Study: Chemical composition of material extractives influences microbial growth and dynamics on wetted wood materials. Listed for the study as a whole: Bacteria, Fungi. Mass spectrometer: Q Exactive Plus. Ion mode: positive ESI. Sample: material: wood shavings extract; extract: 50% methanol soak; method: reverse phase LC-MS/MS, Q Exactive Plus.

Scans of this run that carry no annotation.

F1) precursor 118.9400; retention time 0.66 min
big peaks (above 25% of base peak): [91.054, 72.937, 56.942, 113.964, 115.964, 90.948]
mid-size peaks (5-25%): [118.943, 74.953, 88.004, 75.026, 56.965]
small peaks (below 5%): [58.065, 102.013, 92.052]

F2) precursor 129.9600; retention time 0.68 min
big peaks (above 25% of base peak): [113.964]
mid-size peaks (5-25%): [77.999, 111.968, 127.979, 87.004, 70.942, 72.937, 84.081, 75.026]
small peaks (below 5%): [112.967, 71.940, 73.065, 89.060, 68.994]

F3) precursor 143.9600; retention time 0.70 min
big peaks (above 25% of base peak): [84.960, 103.955]
mid-size peaks (5-25%): [121.966, 104.008, 122.019, 126.972, 85.945, 62.929, 97.101, 61.007, 70.013]
small peaks (below 5%): [108.961, 55.054, 102.013]

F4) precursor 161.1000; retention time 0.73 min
big peaks (above 25% of base peak): [113.963, 97.969]
mid-size peaks (5-25%): [84.960, 114.965, 72.937, 56.942, 133.065, 141.958, 99.969, 118.032, 98.961, 127.979, 117.979]
small peaks (below 5%): [75.026]

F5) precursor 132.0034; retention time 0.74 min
big peaks (above 25% of base peak): [72.937, 113.964]
mid-size peaks (5-25%): [115.964, 90.948, 88.004, 117.959]
small peaks (below 5%): [78.999, 127.979, 89.002, 75.026, 73.938, 86.953, 79.997, 114.965]

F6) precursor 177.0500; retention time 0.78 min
big peaks (above 25% of base peak): [149.023, 113.963, 141.958, 128.950, 96.961]
mid-size peaks (5-25%): [97.969, 117.935, 130.979, 135.945, 118.032, 72.937, 114.971, 75.026, 150.026]

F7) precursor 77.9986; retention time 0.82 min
big peaks (above 25% of base peak): [63.998, 61.011]
mid-size peaks (5-25%): [56.965]
small peaks (below 5%): [62.019, 58.505, 61.040, 63.283, 58.028, 53.774]

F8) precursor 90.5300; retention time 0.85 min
big peaks (above 25% of base peak): [56.965]
mid-size peaks (5-25%): [72.937, 82.014, 70.013, 71.029, 61.007, 62.024, 65.039]
small peaks (below 5%): [70.980, 79.018]

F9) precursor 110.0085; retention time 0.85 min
big peaks (above 25% of base peak): [70.012, 61.007, 56.965, 77.999, 72.937, 87.004, 79.018, 88.004]
mid-size peaks (5-25%): [68.993, 78.999, 90.948, 82.996, 97.969, 98.961]

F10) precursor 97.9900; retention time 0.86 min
big peaks (above 25% of base peak): [72.937, 56.965, 77.999, 87.004, 90.948]
mid-size peaks (5-25%): [68.993, 81.070, 82.996]
small peaks (below 5%): [70.942, 70.013, 84.885, 61.007, 79.054, 86.006]

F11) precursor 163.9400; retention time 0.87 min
big peaks (above 25% of base peak): [82.014, 84.960]
mid-size peaks (5-25%): [100.024, 145.034, 118.943, 90.948, 105.033, 72.937, 145.064, 74.953, 146.996, 100.991]
small peaks (below 5%): [101.964, 56.965]

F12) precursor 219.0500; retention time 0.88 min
big peaks (above 25% of base peak): [173.048, 191.059, 219.054, 129.022, 147.033]
mid-size peaks (5-25%): [161.012, 84.996, 89.060, 200.973, 84.960]
small peaks (below 5%): [176.984, 174.052, 56.965, 132.994]

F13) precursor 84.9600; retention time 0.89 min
big peaks (above 25% of base peak): [56.965, 84.960]
small peaks (below 5%): [54.247]

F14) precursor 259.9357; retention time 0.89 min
big peaks (above 25% of base peak): [173.048, 219.054, 191.059]
mid-size peaks (5-25%): [129.022, 147.033, 200.937, 218.948, 84.960, 199.941, 217.952]
small peaks (below 5%): [84.996, 84.009, 56.965, 219.898]

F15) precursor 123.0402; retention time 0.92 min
big peaks (above 25% of base peak): [70.013, 61.007, 56.965, 79.018]
mid-size peaks (5-25%): [82.014, 68.982, 86.993]
small peaks (below 5%): [77.020, 83.014, 86.026, 100.024, 70.980, 69.983]

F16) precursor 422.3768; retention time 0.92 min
big peaks (above 25% of base peak): [214.917]
mid-size peaks (5-25%): [232.929, 91.054, 198.940, 216.951, 84.960, 230.889]
small peaks (below 5%): [247.028, 218.911, 186.922, 215.922, 202.895, 209.069, 352.836]

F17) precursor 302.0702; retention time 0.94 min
big peaks (above 25% of base peak): [214.917, 218.910, 84.960, 219.897, 236.921]
mid-size peaks (5-25%): [186.923, 198.940, 190.915, 214.972, 216.951, 232.926, 237.907, 233.018, 220.934]

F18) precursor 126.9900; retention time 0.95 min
big peaks (above 25% of base peak): [84.960, 82.014, 110.009, 68.982]
mid-size peaks (5-25%): [86.993, 56.965, 100.024, 96.033]
small peaks (below 5%): [100.991, 91.023, 105.038, 87.028, 73.012, 85.963]

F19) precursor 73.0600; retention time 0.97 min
big peaks (above 25% of base peak): [56.965]
mid-size peaks (5-25%): [56.050, 58.998, 71.060, 67.537, 57.760, 58.065]

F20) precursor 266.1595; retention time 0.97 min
big peaks (above 25% of base peak): [266.159, 200.973, 201.974, 202.970, 218.983, 174.900, 220.981, 202.895, 219.984, 182.962]
mid-size peaks (5-25%): [183.963, 184.960, 84.960, 230.889]

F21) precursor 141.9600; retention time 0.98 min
big peaks (above 25% of base peak): [82.014]
mid-size peaks (5-25%): [83.014, 84.011, 113.964, 100.024, 70.013, 61.007, 97.969, 79.018, 56.942]
small peaks (below 5%): [101.025, 88.952, 72.937, 56.965]

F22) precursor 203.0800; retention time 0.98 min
big peaks (above 25% of base peak): [203.076, 175.081, 84.960, 161.012, 85.013]
mid-size peaks (5-25%): [145.017, 157.071, 115.007, 129.039, 131.055, 56.965, 100.991, 176.083, 163.028]

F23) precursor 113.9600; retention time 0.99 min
big peaks (above 25% of base peak): [82.014, 71.029, 62.024]
mid-size peaks (5-25%): [72.937, 53.019, 78.037, 56.965, 100.024, 83.014, 60.958, 67.022, 69.031, 79.054]
small peaks (below 5%): [69.070]

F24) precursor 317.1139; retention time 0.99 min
big peaks (above 25% of base peak): [214.917, 230.890, 84.959, 198.940]
mid-size peaks (5-25%): [228.986, 186.923, 216.951, 232.928, 275.116, 234.884, 248.900, 206.889, 178.894, 202.895]

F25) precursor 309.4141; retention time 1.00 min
big peaks (above 25% of base peak): [214.917, 244.964, 84.960]
mid-size peaks (5-25%): [198.939, 232.929, 186.922, 244.912, 235.009, 225.123, 202.895, 146.106, 219.951, 128.070, 212.780]

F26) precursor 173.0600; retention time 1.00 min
big peaks (above 25% of base peak): [110.009, 84.960, 128.019]
mid-size peaks (5-25%): [132.003, 82.014, 132.903, 68.982, 71.952]
small peaks (below 5%): [114.988, 131.019, 113.963, 104.009, 150.014, 113.940]

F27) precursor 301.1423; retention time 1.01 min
big peaks (above 25% of base peak): [218.910, 214.917, 236.920, 84.960]
mid-size peaks (5-25%): [190.915, 219.897, 186.923, 232.926, 216.950, 162.921, 231.019, 301.140, 198.889]
small peaks (below 5%): [233.017]

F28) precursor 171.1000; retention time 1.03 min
big peaks (above 25% of base peak): [84.960, 112.006, 88.952]
mid-size peaks (5-25%): [111.009, 171.099, 130.016, 84.011, 71.952, 130.966, 125.986, 131.019, 129.021]
small peaks (below 5%): [110.009, 83.014]

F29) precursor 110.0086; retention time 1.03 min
big peaks (above 25% of base peak): [70.013, 56.965, 61.007, 79.018]
mid-size peaks (5-25%): [72.937]
small peaks (below 5%): [77.999, 77.020, 70.980, 88.023]

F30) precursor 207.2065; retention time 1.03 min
big peaks (above 25% of base peak): [84.960, 104.107, 125.986]
small peaks (below 5%): [105.110]

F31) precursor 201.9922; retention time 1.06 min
big peaks (above 25% of base peak): [130.008, 161.012, 84.960, 113.964, 78.997]
mid-size peaks (5-25%): [115.007, 141.959, 175.082, 162.949, 101.950, 56.965, 97.969, 102.013, 149.992]

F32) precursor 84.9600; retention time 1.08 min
big peaks (above 25% of base peak): [56.965, 84.960, 69.033]
mid-size peaks (5-25%): [79.937]

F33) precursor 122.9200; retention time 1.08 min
big peaks (above 25% of base peak): [70.013, 61.007, 56.965, 79.018]
mid-size peaks (5-25%): [68.982, 82.014, 86.993]
small peaks (below 5%): [77.020, 86.026, 88.023]

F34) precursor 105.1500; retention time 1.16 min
big peaks (above 25% of base peak): [60.081]
mid-size peaks (5-25%): [61.084, 58.065, 87.044]

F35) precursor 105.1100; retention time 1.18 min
big peaks (above 25% of base peak): [60.081, 105.110]
mid-size peaks (5-25%): [61.084, 58.065, 87.044]

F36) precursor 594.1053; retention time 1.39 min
big peaks (above 25% of base peak): [294.002, 324.013, 275.991, 233.982, 185.960]
mid-size peaks (5-25%): [215.971, 174.969, 306.003, 186.968, 197.961, 295.007, 287.992, 239.971, 173.960]

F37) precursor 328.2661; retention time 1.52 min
big peaks (above 25% of base peak): [98.984, 75.026, 206.995]
mid-size peaks (5-25%): [208.996, 85.028, 207.997, 117.073, 93.036, 304.230, 286.220]
small peaks (below 5%): [69.033, 236.211, 220.994, 191.040]

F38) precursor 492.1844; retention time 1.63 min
big peaks (above 25% of base peak): [260.102, 86.035, 286.082]
mid-size peaks (5-25%): [278.114, 60.056, 423.922, 266.103, 180.177, 136.075]

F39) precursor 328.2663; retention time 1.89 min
big peaks (above 25% of base peak): [98.984, 75.026]
mid-size peaks (5-25%): [103.075, 181.990, 113.964, 286.220, 197.984]
small peaks (below 5%): [132.958, 93.036, 308.075, 289.744, 158.974, 291.736, 69.887]

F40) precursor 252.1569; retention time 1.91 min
big peaks (above 25% of base peak): [252.159, 120.057, 149.023, 211.917]
mid-size peaks (5-25%): [59.049, 163.074, 101.059, 152.047, 206.117, 229.927, 98.984, 105.033, 193.930, 190.973]

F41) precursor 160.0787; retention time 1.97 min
big peaks (above 25% of base peak): [113.964, 97.969]
mid-size peaks (5-25%): [118.032, 75.026, 141.958, 72.937, 92.052, 133.065, 56.942, 127.979]
small peaks (below 5%): [136.042, 95.085, 74.042, 114.966]

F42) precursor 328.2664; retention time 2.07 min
big peaks (above 25% of base peak): [98.984, 75.026]
mid-size peaks (5-25%): [189.021, 117.073]
small peaks (below 5%): [130.979, 187.004, 286.218, 93.036, 207.031, 215.970, 93.030, 171.965, 103.075, 84.019]

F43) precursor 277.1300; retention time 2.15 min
big peaks (above 25% of base peak): [157.049]
mid-size peaks (5-25%): [129.018, 115.039, 133.049, 189.020]
small peaks (below 5%): [111.007, 139.002, 220.977, 158.052, 105.018]

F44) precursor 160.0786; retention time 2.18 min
big peaks (above 25% of base peak): [113.964, 118.032, 97.969]
mid-size peaks (5-25%): [75.026, 92.053, 72.937, 133.065, 141.959, 56.942, 127.979, 136.043]
small peaks (below 5%): [74.042, 117.070, 97.065]

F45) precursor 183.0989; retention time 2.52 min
big peaks (above 25% of base peak): [113.963, 183.099, 97.969, 141.958]
mid-size peaks (5-25%): [72.937, 56.942, 127.979]
small peaks (below 5%): [98.984, 95.049, 105.033, 165.090]

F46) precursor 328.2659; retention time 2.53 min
big peaks (above 25% of base peak): [98.984, 75.026]
mid-size peaks (5-25%): [117.073, 286.217]
small peaks (below 5%): [304.230, 262.074, 93.037, 140.000, 201.998, 77.037, 56.905]

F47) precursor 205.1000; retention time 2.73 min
big peaks (above 25% of base peak): [188.070, 146.060, 149.023]
mid-size peaks (5-25%): [145.929, 163.940, 144.080, 189.074]
small peaks (below 5%): [96.961, 159.091, 128.950, 141.958, 118.065, 135.945, 132.080]

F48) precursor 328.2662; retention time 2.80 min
big peaks (above 25% of base peak): [98.984, 75.026]
mid-size peaks (5-25%): [286.219, 246.863, 93.037]
small peaks (below 5%): [117.073, 218.869, 315.799, 95.946, 97.090]

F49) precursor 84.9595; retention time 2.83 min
big peaks (above 25% of base peak): [56.965, 67.054, 84.960, 74.073]
mid-size peaks (5-25%): [67.933]

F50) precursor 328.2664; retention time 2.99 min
big peaks (above 25% of base peak): [98.984, 75.026]
mid-size peaks (5-25%): [286.221, 246.862]
small peaks (below 5%): [117.073, 282.929, 284.984, 138.816, 57.066]

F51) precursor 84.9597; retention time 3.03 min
big peaks (above 25% of base peak): [56.965, 67.054, 84.960]
mid-size peaks (5-25%): [67.017]

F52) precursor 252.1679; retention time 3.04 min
big peaks (above 25% of base peak): [120.057, 149.023]
mid-size peaks (5-25%): [163.076, 59.049, 152.047, 105.034, 121.060, 203.768, 150.026, 113.964, 212.039, 211.867]
small peaks (below 5%): [91.091, 50.911]

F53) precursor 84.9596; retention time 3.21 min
big peaks (above 25% of base peak): [67.054, 56.965, 67.016, 84.959, 57.034, 80.072]

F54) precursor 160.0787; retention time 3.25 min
big peaks (above 25% of base peak): [113.964, 97.969]
mid-size peaks (5-25%): [118.032, 75.026, 72.937, 141.959, 92.053, 133.065, 56.942, 127.979]
small peaks (below 5%): [97.065, 95.086, 136.042, 74.042]

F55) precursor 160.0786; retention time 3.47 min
big peaks (above 25% of base peak): [113.964, 97.969]
mid-size peaks (5-25%): [118.032, 72.937, 75.026, 141.959, 92.052, 56.942, 133.065, 127.979]
small peaks (below 5%): [136.042, 114.966, 74.042, 117.070]

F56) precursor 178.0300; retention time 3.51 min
big peaks (above 25% of base peak): [149.023]
mid-size peaks (5-25%): [118.032, 113.964, 150.026, 128.951, 75.026, 96.961, 121.065, 141.958, 117.934, 147.044, 97.969, 159.946, 105.033]

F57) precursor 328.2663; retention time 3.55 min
big peaks (above 25% of base peak): [98.984, 75.026]
mid-size peaks (5-25%): [121.064, 117.073, 286.219, 246.862]
small peaks (below 5%): [157.085, 218.865, 150.924, 189.844]

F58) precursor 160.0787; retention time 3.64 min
big peaks (above 25% of base peak): [113.964]
mid-size peaks (5-25%): [97.969, 118.032, 75.026, 72.937, 141.958, 92.052, 56.942, 133.065, 127.979]
small peaks (below 5%): [141.091, 97.065, 95.085, 81.070]

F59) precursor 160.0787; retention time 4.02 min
big peaks (above 25% of base peak): [113.964, 97.969]
mid-size peaks (5-25%): [118.032, 72.937, 75.026, 141.959, 92.052, 56.942, 133.065, 127.979]
small peaks (below 5%): [136.042, 74.042, 114.966, 55.935]

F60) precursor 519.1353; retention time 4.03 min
big peaks (above 25% of base peak): [195.029, 281.051]
mid-size peaks (5-25%): [149.044, 299.062, 73.047, 390.991, 247.841, 294.199, 181.152, 54.952]

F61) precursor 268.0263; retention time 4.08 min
big peaks (above 25% of base peak): [195.102, 226.999, 177.091, 245.010, 98.984]
mid-size peaks (5-25%): [163.075, 161.096, 210.268, 99.007, 66.963, 119.001]

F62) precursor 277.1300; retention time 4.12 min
big peaks (above 25% of base peak): [157.049, 115.039]
mid-size peaks (5-25%): [129.018]
small peaks (below 5%): [111.007, 133.049, 139.003, 105.018, 213.922, 195.912]

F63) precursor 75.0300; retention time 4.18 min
big peaks (above 25% of base peak): [56.965, 75.026]
mid-size peaks (5-25%): [57.034, 56.050]

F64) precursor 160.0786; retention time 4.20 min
big peaks (above 25% of base peak): [113.964, 97.969]
mid-size peaks (5-25%): [118.032, 75.026, 72.937, 92.052, 141.958, 133.065, 56.942, 127.979]
small peaks (below 5%): [136.042, 114.965, 131.975, 74.042]

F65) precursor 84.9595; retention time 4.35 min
big peaks (above 25% of base peak): [56.965, 67.054, 84.960, 58.065, 67.017]

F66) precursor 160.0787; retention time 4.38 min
big peaks (above 25% of base peak): [113.964, 97.969]
mid-size peaks (5-25%): [118.032, 75.026, 92.052, 72.937, 141.958, 133.065, 56.942, 127.979]
small peaks (below 5%): [136.042, 74.042, 114.965, 55.934]

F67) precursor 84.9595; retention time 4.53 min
big peaks (above 25% of base peak): [56.965, 84.959, 67.054, 67.016, 57.034, 80.113]

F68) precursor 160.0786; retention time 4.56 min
big peaks (above 25% of base peak): [113.964]
mid-size peaks (5-25%): [97.969, 118.032, 72.937, 75.026, 141.958, 92.052, 133.065, 127.979, 56.942]
small peaks (below 5%): [136.042, 114.965, 74.042, 90.948]

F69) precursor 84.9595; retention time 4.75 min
big peaks (above 25% of base peak): [67.054, 56.965, 84.959, 67.016]
mid-size peaks (5-25%): [63.061]

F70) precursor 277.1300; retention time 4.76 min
big peaks (above 25% of base peak): [157.049, 115.039]
mid-size peaks (5-25%): [129.018]
small peaks (below 5%): [133.050, 111.007, 213.923, 195.912, 158.053, 139.003, 235.869]

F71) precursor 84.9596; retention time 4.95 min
big peaks (above 25% of base peak): [56.965, 67.054, 84.959, 80.071]

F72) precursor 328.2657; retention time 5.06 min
big peaks (above 25% of base peak): [98.984, 75.026]
mid-size peaks (5-25%): [286.219, 117.073]
small peaks (below 5%): [246.862, 233.036, 242.228, 93.036, 226.966, 57.953, 74.981, 65.084]

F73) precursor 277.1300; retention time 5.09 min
big peaks (above 25% of base peak): [157.049, 115.039]
mid-size peaks (5-25%): [129.018, 133.049]
small peaks (below 5%): [139.002, 195.912, 111.007, 213.922, 158.054, 105.018, 189.020]

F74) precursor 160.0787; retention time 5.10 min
big peaks (above 25% of base peak): [113.963, 97.969]
mid-size peaks (5-25%): [118.032, 75.026, 72.937, 141.958, 92.052, 133.064, 56.942, 127.979]
small peaks (below 5%): [136.043, 74.042, 131.049, 107.085]

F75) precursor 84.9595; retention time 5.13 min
big peaks (above 25% of base peak): [56.965, 67.054, 67.017]
mid-size peaks (5-25%): [84.959, 57.070]

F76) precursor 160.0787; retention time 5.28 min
big peaks (above 25% of base peak): [113.964, 118.032]
mid-size peaks (5-25%): [97.969, 75.026, 72.937, 92.052, 141.958, 133.065, 56.942, 127.979]
small peaks (below 5%): [74.042, 136.042, 114.965, 96.961]

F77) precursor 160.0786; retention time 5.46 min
big peaks (above 25% of base peak): [113.964, 97.969]
mid-size peaks (5-25%): [118.032, 75.026, 72.937, 92.052, 141.958, 56.942, 133.065, 127.979]
small peaks (below 5%): [136.043, 74.042, 114.965, 90.947]

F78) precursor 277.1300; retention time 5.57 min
big peaks (above 25% of base peak): [157.049, 115.039]
mid-size peaks (5-25%): [129.018, 213.922, 195.911, 133.049, 139.003]
small peaks (below 5%): [111.008, 105.018, 185.045]

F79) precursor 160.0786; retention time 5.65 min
big peaks (above 25% of base peak): [113.963, 97.969, 118.032]
mid-size peaks (5-25%): [75.026, 92.052, 72.937, 141.958, 56.942, 133.065, 127.979]
small peaks (below 5%): [136.042, 74.042, 117.070, 114.965]

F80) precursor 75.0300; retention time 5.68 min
big peaks (above 25% of base peak): [56.965, 75.026, 62.990]
mid-size peaks (5-25%): [57.034]

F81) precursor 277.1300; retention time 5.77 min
big peaks (above 25% of base peak): [157.049]
mid-size peaks (5-25%): [115.039, 129.018, 213.922]
small peaks (below 5%): [111.008, 105.018, 133.049, 139.003, 195.913, 158.053]

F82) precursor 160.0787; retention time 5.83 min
big peaks (above 25% of base peak): [113.964]
mid-size peaks (5-25%): [118.032, 97.969, 75.026, 72.937, 92.052, 141.958, 56.942, 133.065, 127.979]
small peaks (below 5%): [136.042, 74.042, 114.966, 90.948]

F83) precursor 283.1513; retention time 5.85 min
big peaks (above 25% of base peak): [201.021, 283.151, 219.032, 183.010]
mid-size peaks (5-25%): [224.013, 213.888, 265.106, 211.029, 170.003, 161.096, 265.140, 260.034, 242.025, 214.030]

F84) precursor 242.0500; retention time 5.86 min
big peaks (above 25% of base peak): [201.021, 183.010]
mid-size peaks (5-25%): [219.031, 95.049]
small peaks (below 5%): [215.037, 139.020, 130.979, 149.096, 177.955, 70.958, 207.138, 199.006, 217.016, 95.085]

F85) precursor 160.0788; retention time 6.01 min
big peaks (above 25% of base peak): [113.963, 97.969, 118.032]
mid-size peaks (5-25%): [75.026, 92.052, 72.937, 141.958, 133.064, 56.942, 127.979]
small peaks (below 5%): [127.039, 136.042, 74.042, 114.966]

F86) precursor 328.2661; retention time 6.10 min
big peaks (above 25% of base peak): [98.984, 75.026]
mid-size peaks (5-25%): [117.072, 286.218, 93.037]
small peaks (below 5%): [246.862, 218.866]

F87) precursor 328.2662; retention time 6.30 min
big peaks (above 25% of base peak): [98.984, 75.026]
mid-size peaks (5-25%): [286.219, 117.073, 93.037, 218.867]
small peaks (below 5%): [265.892, 246.862, 190.206, 193.889, 83.931, 103.025]

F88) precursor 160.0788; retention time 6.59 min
big peaks (above 25% of base peak): [113.964, 118.032]
mid-size peaks (5-25%): [75.026, 97.969, 92.053, 72.937, 141.959, 133.065, 56.942, 127.979, 136.042]
small peaks (below 5%): [74.042, 69.070, 114.965]

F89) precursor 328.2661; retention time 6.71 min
big peaks (above 25% of base peak): [98.984, 75.026]
mid-size peaks (5-25%): [117.073, 286.218, 93.037]
small peaks (below 5%): [263.204]

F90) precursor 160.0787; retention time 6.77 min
big peaks (above 25% of base peak): [113.964, 118.032, 97.969]
mid-size peaks (5-25%): [75.026, 92.053, 141.959, 72.937, 133.065, 56.942, 136.042, 127.979]
small peaks (below 5%): [74.042, 114.965, 117.070]

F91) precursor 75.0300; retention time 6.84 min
big peaks (above 25% of base peak): [56.050, 62.990, 62.976, 52.926]
